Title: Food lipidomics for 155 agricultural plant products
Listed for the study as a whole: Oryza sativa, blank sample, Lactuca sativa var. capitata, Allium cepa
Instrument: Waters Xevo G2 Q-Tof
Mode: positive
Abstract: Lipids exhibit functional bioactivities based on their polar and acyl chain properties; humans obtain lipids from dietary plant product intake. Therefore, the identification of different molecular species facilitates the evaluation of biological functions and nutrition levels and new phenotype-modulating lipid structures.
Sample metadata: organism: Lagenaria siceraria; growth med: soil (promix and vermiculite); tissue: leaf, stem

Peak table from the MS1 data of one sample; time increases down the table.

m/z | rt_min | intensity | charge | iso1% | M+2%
156.1390 | 10.44 | 5.1e2 | - | - | -
1012.9176 | 10.44 | 3.4e2 | 1 | 101 | -
102.0926 | 10.44 | 3.2e2 | - | - | -
961.8947 | 10.44 | 5.3e2 | - | - | -
850.8531 | 10.44 | 4.7e2 | - | - | -
158.1545 | 10.44 | 4.6e2 | - | - | -
199.1714 | 10.44 | 4.2e2 | - | - | -
129.1063 | 10.44 | 3.6e2 | - | - | -
190.9575 | 10.45 | 9.6e2 | - | - | -
118.0863 | 10.45 | 3.2e2 | - | - | -
927.8771 | 10.45 | 1.5e3 | - | - | -
183.1462 | 10.45 | 8.0e2 | - | - | -
851.8589 | 10.45 | 4.5e2 | - | - | -
936.8760 | 10.45 | 3.8e2 | - | - | -
171.1493 | 10.46 | 6.8e2 | - | - | -
158.1506 | 10.46 | 4.0e2 | - | - | -
922.8897 | 10.46 | 3.9e2 | - | - | -
183.1491 | 10.46 | 7.2e2 | - | - | -
923.8681 | 10.46 | 4.1e2 | - | - | -
171.1362 | 10.46 | 3.7e2 | - | - | -
689.4825 | 10.46 | 3.6e2 | - | - | -
391.2805 | 10.47 | 1.5e3 | - | - | -
427.3760 | 10.47 | 6.4e2 | - | - | -
710.4799 | 10.47 | 3.8e2 | - | - | -
125.1077 | 10.47 | 6.9e2 | - | - | -
962.9061 | 10.47 | 3.3e2 | - | - | -
850.8383 | 10.48 | 1.1e3 | - | - | -
409.3824 | 10.48 | 1.1e3 | - | - | -
960.8842 | 10.48 | 3.3e2 | - | - | -
871.5778 | 10.48 | 1.4e3 | - | - | -
929.8922 | 10.48 | 5.7e2 | - | - | -
129.0999 | 10.48 | 4.4e2 | - | - | -
967.9077 | 10.48 | 4.1e2 | - | - | -
714.5044 | 10.48 | 3.5e2 | - | - | -
710.4715 | 10.49 | 5.7e2 | - | - | -
207.1638 | 10.49 | 4.0e2 | - | - | -
427.3849 | 10.49 | 3.6e2 | - | - | -
139.1161 | 10.49 | 3.2e2 | - | - | -
149.0228 | 10.49 | 9.0e2 | - | - | -
142.1226 | 10.49 | 4.2e2 | - | - | -
118.0843 | 10.49 | 3.6e2 | - | - | -
114.0911 | 10.49 | 8.0e2 | - | - | -
968.8959 | 10.49 | 4.3e2 | - | - | -
171.1452 | 10.50 | 3.8e2 | - | - | -
758.5619 | 10.50 | 3.8e2 | - | - | -
338.3391 | 10.50 | 3.7e2 | - | - | -
112.1124 | 10.50 | 3.7e2 | - | - | -
680.7250 | 10.50 | 3.5e2 | - | - | -
409.3884 | 10.50 | 8.7e2 | - | - | -
151.1252 | 10.50 | 8.0e2 | - | - | -
912.8629 | 10.50 | 6.6e2 | - | - | -
851.8571 | 10.50 | 5.4e2 | - | - | -
167.0325 | 10.50 | 5.0e2 | - | - | -
427.3671 | 10.50 | 4.4e2 | - | - | -
893.8867 | 10.50 | 3.7e2 | 1 | 45 | -
923.8854 | 10.50 | 3.7e2 | - | - | -
926.8818 | 10.51 | 7.0e2 | - | - | -
894.5547 | 10.51 | 3.8e2 | 1 | 69 | -
922.8769 | 10.51 | 3.7e2 | - | - | -
303.2272 | 10.51 | 3.4e2 | - | - | -
893.5327 | 10.52 | 6.7e2 | - | - | -
102.0904 | 10.52 | 3.3e2 | - | - | -
536.4385 | 10.52 | 7.4e2 | - | - | -
125.0702 | 10.52 | 6.0e2 | - | - | -
887.8558 | 10.53 | 9.7e2 | - | - | -
688.4733 | 10.53 | 7.3e2 | - | - | -
170.1463 | 10.53 | 5.3e2 | - | - | -
155.1190 | 10.53 | 4.9e2 | - | - | -
156.1352 | 10.53 | 4.4e2 | - | - | -
894.5335 | 10.53 | 3.8e2 | - | - | -
892.8909 | 10.53 | 5.1e2 | - | - | -
891.8315 | 10.54 | 3.4e2 | - | - | -
450.3643 | 10.54 | 3.5e2 | - | - | -
129.1035 | 10.55 | 3.6e2 | - | - | -
1064.9533 | 10.55 | 3.5e2 | - | - | -
121.1225 | 10.55 | 3.2e2 | - | - | -
111.0852 | 10.55 | 4.5e2 | - | - | -
139.1119 | 10.55 | 4.0e2 | - | - | -
758.5848 | 10.55 | 3.6e2 | - | - | -
188.9579 | 10.56 | 9.3e2 | - | - | -
716.5161 | 10.56 | 5.2e2 | - | - | -
834.8308 | 10.56 | 5.1e2 | - | - | -
114.0946 | 10.56 | 4.8e2 | - | - | -
891.8846 | 10.56 | 4.3e2 | 1 | 56 | -
913.8475 | 10.56 | 3.5e2 | - | - | -
436.3414 | 10.56 | 3.4e2 | - | - | -
199.1695 | 10.56 | 3.2e2 | - | - | -
155.1165 | 10.56 | 5.6e2 | - | - | -
714.4999 | 10.56 | 5.2e2 | - | - | -
338.3425 | 10.56 | 3.6e2 | - | - | -
167.0284 | 10.56 | 4.3e2 | - | - | -
887.8654 | 10.57 | 1.1e3 | - | - | -
155.1209 | 10.57 | 4.8e2 | - | - | -
125.1047 | 10.58 | 7.0e2 | - | - | -
850.8605 | 10.58 | 4.9e2 | - | - | -
427.3831 | 10.58 | 4.4e2 | - | - | -
1219.0429 | 10.58 | 4.0e2 | - | - | -
894.5666 | 10.58 | 3.3e2 | - | - | -
887.8426 | 10.58 | 8.6e2 | - | - | -
279.1583 | 10.59 | 7.0e2 | - | - | -
886.8578 | 10.59 | 1.5e3 | - | - | -
871.5773 | 10.59 | 8.2e2 | - | - | -
833.8245 | 10.59 | 3.5e2 | - | - | -
688.4946 | 10.60 | 9.1e2 | - | - | -
392.2856 | 10.60 | 5.5e2 | - | - | -
978.9061 | 10.60 | 4.6e2 | 1 | 90 | -
188.9626 | 10.60 | 4.2e2 | - | - | -
129.1043 | 10.60 | 3.9e2 | - | - | -
302.2206 | 10.60 | 3.4e2 | - | - | -
888.8555 | 10.60 | 4.2e2 | - | - | -
872.5543 | 10.60 | 3.8e2 | - | - | -
536.4414 | 10.60 | 6.2e2 | - | - | -
929.8824 | 10.60 | 5.1e2 | - | - | -
169.1313 | 10.61 | 1.3e3 | - | - | -
139.1225 | 10.61 | 5.0e2 | - | - | -
710.4820 | 10.61 | 4.1e2 | - | - | -
886.8695 | 10.61 | 1.2e3 | 1 | 65 | -
167.0328 | 10.61 | 4.8e2 | - | - | -
1027.0060 | 10.61 | 4.1e2 | - | - | -
128.1042 | 10.62 | 9.0e2 | - | - | -
872.5742 | 10.62 | 8.9e2 | - | - | -
1126.0233 | 10.62 | 3.7e2 | - | - | -
301.2128 | 10.62 | 3.7e2 | - | - | -
713.5042 | 10.62 | 3.5e2 | - | - | -
409.3812 | 10.62 | 6.0e2 | - | - | -
893.5293 | 10.63 | 6.8e2 | - | - | -
894.5492 | 10.63 | 6.8e2 | - | - | -
1588.5171 | 10.63 | 4.0e2 | - | - | -
715.4294 | 10.63 | 3.9e2 | - | - | -
427.3762 | 10.64 | 6.8e2 | - | - | -
188.9525 | 10.64 | 4.8e2 | - | - | -
693.4507 | 10.65 | 3.7e2 | - | - | -
913.8770 | 10.65 | 3.3e2 | - | - | -
966.8909 | 10.65 | 9.1e2 | - | - | -
872.5908 | 10.65 | 5.4e2 | - | - | -
151.1213 | 10.65 | 4.4e2 | - | - | -
207.1588 | 10.65 | 4.2e2 | - | - | -
142.1258 | 10.65 | 3.6e2 | - | - | -
338.3450 | 10.65 | 3.4e2 | - | - | -
183.1494 | 10.66 | 7.6e2 | - | - | -
712.4882 | 10.66 | 7.0e2 | - | - | -
536.4366 | 10.66 | 6.0e2 | - | - | -
936.8839 | 10.66 | 5.1e2 | - | - | -
158.1491 | 10.66 | 3.5e2 | - | - | -
893.5700 | 10.66 | 3.6e2 | - | - | -
156.1401 | 10.66 | 3.1e2 | - | - | -
170.1295 | 10.66 | 1.5e3 | - | - | -
758.5641 | 10.66 | 5.1e2 | - | - | -
198.1600 | 10.66 | 3.8e2 | - | - | -
450.3582 | 10.67 | 4.9e2 | - | - | -
688.4984 | 10.67 | 1.0e3 | - | - | -
125.1078 | 10.67 | 5.5e2 | - | - | -
409.3773 | 10.67 | 5.1e2 | - | - | -
137.1091 | 10.67 | 3.2e2 | - | - | -
1029.0004 | 10.68 | 3.5e2 | - | - | -
914.8868 | 10.68 | 3.7e2 | - | - | -
338.3361 | 10.68 | 3.4e2 | - | - | -
912.8757 | 10.69 | 7.6e2 | - | - | -
199.1669 | 10.69 | 7.2e2 | - | - | -
157.1376 | 10.69 | 3.4e2 | - | - | -
171.1323 | 10.69 | 3.9e2 | - | - | -
190.9610 | 10.69 | 5.4e2 | - | - | -
872.5775 | 10.70 | 6.9e2 | - | - | -
966.9191 | 10.70 | 4.6e2 | - | - | -
450.3509 | 10.70 | 3.8e2 | - | - | -
695.4616 | 10.70 | 5.2e2 | - | - | -
756.5433 | 10.70 | 4.6e2 | - | - | -
967.8985 | 10.71 | 8.2e2 | - | - | -
536.4336 | 10.71 | 6.4e2 | - | - | -
691.5175 | 10.71 | 4.3e2 | - | - | -
907.5407 | 10.71 | 3.3e2 | - | - | -
170.1532 | 10.71 | 3.1e2 | - | - | -
689.4983 | 10.71 | 4.8e2 | - | - | -
427.3751 | 10.71 | 4.6e2 | - | - | -
338.3432 | 10.71 | 3.3e2 | - | - | -
691.4988 | 10.72 | 7.6e2 | - | - | -
392.2862 | 10.72 | 7.4e2 | - | - | -
129.1043 | 10.72 | 5.6e2 | - | - | -
125.1043 | 10.72 | 5.3e2 | - | - | -
1128.0741 | 10.72 | 3.2e2 | - | - | -
188.9593 | 10.72 | 7.0e2 | - | - | -
171.1451 | 10.72 | 5.8e2 | - | - | -
139.1244 | 10.72 | 5.0e2 | - | - | -
190.9570 | 10.73 | 8.2e2 | - | - | -
937.9041 | 10.73 | 5.0e2 | - | - | -
142.1229 | 10.73 | 4.2e2 | - | - | -
207.1581 | 10.73 | 3.6e2 | - | - | -
878.8795 | 10.73 | 3.2e2 | - | - | -
155.1200 | 10.73 | 6.7e2 | - | - | -
1027.0094 | 10.73 | 7.6e2 | 1 | 68 | -
912.8687 | 10.73 | 5.5e2 | - | - | -
936.9014 | 10.73 | 4.8e2 | - | - | -
151.1159 | 10.74 | 5.6e2 | - | - | -
892.5375 | 10.74 | 4.0e2 | - | - | -
688.4676 | 10.74 | 4.2e2 | - | - | -
111.0919 | 10.75 | 1.2e3 | 1 | 9 | -
1127.0733 | 10.75 | 1.1e3 | 1 | 84 | -
695.4762 | 10.75 | 3.6e2 | - | - | -
714.5098 | 10.75 | 6.5e2 | - | - | -
691.5131 | 10.76 | 5.5e2 | - | - | -
